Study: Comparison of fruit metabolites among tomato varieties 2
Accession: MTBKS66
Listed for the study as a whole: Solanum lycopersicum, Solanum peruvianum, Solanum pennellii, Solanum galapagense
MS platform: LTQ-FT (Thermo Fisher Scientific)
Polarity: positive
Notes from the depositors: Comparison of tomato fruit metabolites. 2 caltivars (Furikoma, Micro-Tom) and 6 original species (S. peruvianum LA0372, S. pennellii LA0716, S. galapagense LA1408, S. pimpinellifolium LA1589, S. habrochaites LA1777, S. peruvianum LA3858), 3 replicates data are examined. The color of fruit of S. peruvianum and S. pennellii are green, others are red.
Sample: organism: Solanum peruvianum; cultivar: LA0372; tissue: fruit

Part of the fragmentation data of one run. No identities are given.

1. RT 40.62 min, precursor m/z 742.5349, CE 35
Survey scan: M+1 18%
strong (>30%): 601.451
medium (5-30%): 600.441 599.433

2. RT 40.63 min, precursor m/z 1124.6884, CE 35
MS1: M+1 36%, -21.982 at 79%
strong (>30%): 1066.560
medium (5-30%): 1065.591 1106.655 1105.783 995.546
weak (<5%): 1096.674 1067.679 1038.665 994.639

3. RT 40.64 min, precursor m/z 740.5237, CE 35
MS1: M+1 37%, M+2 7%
strong (>30%): 599.425

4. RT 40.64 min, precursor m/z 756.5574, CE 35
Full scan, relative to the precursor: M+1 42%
strong (>30%): 615.423 496.319 500.408
medium (5-30%): 478.342 738.252 624.817 703.546 709.404 559.436 627.785 621.503 541.263 589.464 460.056 380.204 314.663 582.497
weak (<5%): 721.339 588.799 720.326 609.371 253.243 571.422 471.367 557.872 441.221

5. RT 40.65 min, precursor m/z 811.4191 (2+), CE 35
strong (>30%): 736.722 680.454 737.499
medium (5-30%): 1165.545 788.331 666.266 722.816 1164.622 794.111 1222.629 679.776 789.076 1066.509 793.291
weak (<5%): 1166.454 728.182 802.053 666.941 995.423 1067.481 723.455 1065.456 308.312 1221.513 555.311 439.045 1223.575 1359.534 682.461

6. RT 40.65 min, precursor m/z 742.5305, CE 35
strong (>30%): 601.483
medium (5-30%): 600.706 599.486

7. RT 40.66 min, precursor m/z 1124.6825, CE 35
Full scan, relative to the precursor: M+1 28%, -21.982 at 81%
strong (>30%): 1066.604 1065.644
medium (5-30%): 1106.606 1105.635 995.649
weak (<5%): 994.592 1038.650 1096.619 1037.589 1067.558 864.523

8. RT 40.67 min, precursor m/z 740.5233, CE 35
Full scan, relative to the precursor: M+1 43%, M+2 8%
strong (>30%): 599.375

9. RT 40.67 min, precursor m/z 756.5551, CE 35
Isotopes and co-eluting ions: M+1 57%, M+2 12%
strong (>30%): 500.319 496.379 615.410
medium (5-30%): 726.063 737.979 738.678 478.398 441.271 573.361 518.039 703.198 502.609 422.124 487.416 475.210 667.239 583.632 321.128 609.408
weak (<5%): 600.640 724.234 661.346 594.368 431.301 710.608

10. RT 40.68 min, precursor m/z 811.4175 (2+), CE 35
strong (>30%): 736.826 680.425 737.469
medium (5-30%): 1165.528 666.351 788.280 793.629 789.090 1222.531 1164.412 728.030 723.422 722.756 1066.548 1166.528
weak (<5%): 801.995 1065.421 1223.575 681.419 1221.635 308.238 794.441 995.484 439.176 671.777

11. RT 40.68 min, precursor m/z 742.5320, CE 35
strong (>30%): 601.320
medium (5-30%): 599.516

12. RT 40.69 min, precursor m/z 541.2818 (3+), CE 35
strong (>30%): 736.571
medium (5-30%): 491.391 509.663 525.723
weak (<5%): 680.019 497.932 582.755

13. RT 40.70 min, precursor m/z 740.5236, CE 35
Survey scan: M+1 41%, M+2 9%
strong (>30%): 599.388

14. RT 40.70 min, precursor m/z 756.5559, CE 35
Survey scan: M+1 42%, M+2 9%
strong (>30%): 478.358 496.482 500.408 667.283 738.147 609.391 490.904 615.444 703.408 541.568 559.544
medium (5-30%): 499.448 606.590 740.309 501.288 695.336 737.305 658.223 600.479 497.539 573.613 571.507 714.872
weak (<5%): 502.370 459.943 726.470 601.767

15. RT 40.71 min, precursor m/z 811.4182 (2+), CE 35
strong (>30%): 736.928 680.218
medium (5-30%): 681.005 1165.557 788.329 666.254 722.825 793.675 1222.538 788.964 1164.473 737.985 1066.448
weak (<5%): 723.487 728.077 1166.573 667.080 802.047 1065.416 794.479 1221.626 995.472 308.264

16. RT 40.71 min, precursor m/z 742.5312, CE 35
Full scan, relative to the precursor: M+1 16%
strong (>30%): 601.497
medium (5-30%): 600.629 599.453

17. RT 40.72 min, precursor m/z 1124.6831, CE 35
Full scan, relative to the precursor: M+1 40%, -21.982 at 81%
strong (>30%): 1066.567 1065.545
medium (5-30%): 1106.614 1105.699 995.652 994.590
weak (<5%): 1038.662 1037.631 1096.599 1095.570 1067.557 864.448

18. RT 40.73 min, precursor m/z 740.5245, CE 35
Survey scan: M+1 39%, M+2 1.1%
strong (>30%): 599.395

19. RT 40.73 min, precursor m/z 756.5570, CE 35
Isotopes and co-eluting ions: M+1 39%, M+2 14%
strong (>30%): 496.372 500.470 615.471 738.427 713.409
medium (5-30%): 523.372 573.342 494.718 628.050 478.050 483.469 335.415 720.857 703.190 599.261 559.431 553.376 600.330 642.683 529.431 685.649 731.127 313.171 609.464 724.320 593.775 476.351
weak (<5%): 450.070 478.770 711.313 502.068 557.568 518.612

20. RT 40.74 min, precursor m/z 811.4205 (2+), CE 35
strong (>30%): 736.977 680.257
medium (5-30%): 1165.622 680.985 736.345 666.325 788.299 1164.557 722.691 1222.491 728.144 789.076 1066.391 794.006 738.049 723.494 1166.612
weak (<5%): 793.272 802.054 667.074 1065.401 995.378 1067.483 1221.551 308.176 994.357 671.615

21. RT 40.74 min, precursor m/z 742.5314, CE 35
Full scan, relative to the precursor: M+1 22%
strong (>30%): 601.451
medium (5-30%): 600.564 599.473

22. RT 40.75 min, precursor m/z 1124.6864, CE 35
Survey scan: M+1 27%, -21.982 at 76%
strong (>30%): 1066.617
medium (5-30%): 1106.529 1065.729 995.560
weak (<5%): 1096.543 1038.627 1067.627

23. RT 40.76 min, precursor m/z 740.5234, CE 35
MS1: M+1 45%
strong (>30%): 599.419

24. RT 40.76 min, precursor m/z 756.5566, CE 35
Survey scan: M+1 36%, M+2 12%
strong (>30%): 615.341 500.528 478.655 496.255
medium (5-30%): 601.266 494.286 518.258 609.519 622.877 470.960 393.446 600.337 573.642 422.369 441.235 336.853 663.595 703.284 571.223 527.450
weak (<5%): 559.335

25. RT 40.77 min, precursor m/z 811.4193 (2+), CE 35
strong (>30%): 736.956 680.226
medium (5-30%): 788.367 1165.463 680.951 666.223 722.760 1222.503 793.357 1066.509 1164.515 728.018
weak (<5%): 789.103 737.967 1166.450 723.426 794.218 995.595 667.029 801.905 1065.331 994.658 1221.414 728.869 308.230 1223.659

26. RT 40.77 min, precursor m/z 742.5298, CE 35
strong (>30%): 601.482 600.795
medium (5-30%): 599.462

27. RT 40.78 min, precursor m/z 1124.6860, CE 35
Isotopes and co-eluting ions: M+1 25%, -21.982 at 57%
strong (>30%): 1066.592
medium (5-30%): 1065.666 1106.621 995.574
weak (<5%): 1067.545 1105.766 1096.624 1038.565 994.688 864.427

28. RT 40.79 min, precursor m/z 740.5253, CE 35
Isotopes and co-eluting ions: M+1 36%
strong (>30%): 599.386

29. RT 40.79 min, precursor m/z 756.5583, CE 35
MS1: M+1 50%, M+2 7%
strong (>30%): 615.618 500.394 496.246
medium (5-30%): 419.978 738.265 609.327 565.876 478.246 671.543 518.276 563.096 502.614 476.403 703.119 398.279 600.360
weak (<5%): 527.660

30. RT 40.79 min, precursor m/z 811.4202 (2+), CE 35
strong (>30%): 736.922 680.247
medium (5-30%): 788.541 1165.491 666.464 722.977 681.004 793.625 1222.565 1066.479 1164.464 737.902
weak (<5%): 728.024 1166.477 802.088 1065.356 308.385 1221.577 789.601 995.426 1223.523 1067.521

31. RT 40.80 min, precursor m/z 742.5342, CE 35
strong (>30%): 601.424
medium (5-30%): 600.582 599.370

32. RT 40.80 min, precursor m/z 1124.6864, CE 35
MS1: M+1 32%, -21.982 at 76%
strong (>30%): 1066.644
medium (5-30%): 1065.796 1106.659 995.645 1105.861
weak (<5%): 1096.683 1067.594 1038.676 864.507

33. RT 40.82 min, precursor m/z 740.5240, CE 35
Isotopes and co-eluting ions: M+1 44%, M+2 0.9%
strong (>30%): 599.422

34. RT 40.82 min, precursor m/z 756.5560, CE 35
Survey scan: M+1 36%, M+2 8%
strong (>30%): 500.475 615.297 496.427 478.574 738.131 730.984
medium (5-30%): 616.060 609.629 724.706 565.624 341.241 720.095 488.247
weak (<5%): 584.432 497.494 570.970

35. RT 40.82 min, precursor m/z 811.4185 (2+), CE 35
strong (>30%): 736.760 680.265 737.478
medium (5-30%): 788.342 1165.533 723.013 666.356 680.963 1164.554 793.995 1066.495 1222.556 789.026 727.982 802.136 1166.542
weak (<5%): 1221.519 995.492 793.158 308.248 1065.469 1223.610 780.526 671.326 671.968 994.428 1137.516 658.467

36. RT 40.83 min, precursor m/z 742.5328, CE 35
strong (>30%): 601.421
medium (5-30%): 600.614 599.435

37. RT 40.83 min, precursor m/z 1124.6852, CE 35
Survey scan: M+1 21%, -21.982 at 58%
strong (>30%): 1066.603
medium (5-30%): 1106.586 1065.595 995.590
weak (<5%): 1105.736 1067.591 1096.417 994.643 1038.641

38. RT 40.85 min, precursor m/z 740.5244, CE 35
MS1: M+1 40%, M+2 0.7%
strong (>30%): 599.366

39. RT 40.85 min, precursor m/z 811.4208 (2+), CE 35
strong (>30%): 736.845 680.478
medium (5-30%): 737.509 788.271 722.969 1165.499 666.366 793.706 789.018 679.756 1066.479 1222.465 1164.466 728.236
weak (<5%): 1166.574 802.231 1065.391 681.410 1221.469 308.223 794.572 1223.352 995.559 994.414

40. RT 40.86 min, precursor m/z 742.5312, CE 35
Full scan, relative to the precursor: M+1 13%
strong (>30%): 601.473
medium (5-30%): 600.671 599.402
